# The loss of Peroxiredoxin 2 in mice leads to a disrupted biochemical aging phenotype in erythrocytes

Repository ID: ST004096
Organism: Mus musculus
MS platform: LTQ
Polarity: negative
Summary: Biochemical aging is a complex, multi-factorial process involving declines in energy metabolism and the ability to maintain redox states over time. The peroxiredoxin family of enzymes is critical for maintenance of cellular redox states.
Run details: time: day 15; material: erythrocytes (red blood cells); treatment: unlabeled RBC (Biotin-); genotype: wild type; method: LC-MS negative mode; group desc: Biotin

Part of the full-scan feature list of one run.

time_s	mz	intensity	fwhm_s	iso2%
393	315.3	2.3e3	3	-
393	303.4	1.8e3	6	-
393	567.7	1.1e3	2	-
393	274.4	2.4e3	5	-
393	334.9	1.5e3	4	-
394	350.4	3.0e3	5	-
394	327.1	2.1e3	4	-
394	280.4	1.7e3	4	-
394	266.4	1.5e3	3	-
394	358.8	1.0e3	3	-
394	246.0	5.2e3	18	-
394	378.7	1.5e3	4	-
394	263.1	1.4e3	2	-
395	363.6	2.0e3	2	-
395	372.5	1.6e3	1	-
395	313.9	1.4e3	3	-
395	418.8	1.1e3	3	-
395	332.6	1.0e3	6	-
395	353.3	1.1e3	4	-
396	274.7	2.5e3	9	-
396	328.9	1.5e3	5	-
396	327.5	1.5e3	3	-
396	326.4	1.5e3	3	-
396	291.2	1.1e3	3	-
397	352.5	1.6e3	4	-
397	418.2	1.0e3	3	-
397	275.5	1.2e3	4	-
398	244.6	3.1e3	3	-
398	274.1	1.8e3	14	-
398	397.6	1.0e3	3	-
398	290.2	9.8e2	4	-
399	350.1	1.7e3	3	-
399	273.1	1.8e3	13	-
400	212.2	3.5e3	18	-
400	315.1	1.7e3	4	-
400	379.2	1.1e3	4	-
400	156.2	2.3e3	20	-
400	328.4	1.6e3	4	-
400	292.9	1.1e3	6	-
401	315.6	1.9e3	5	-
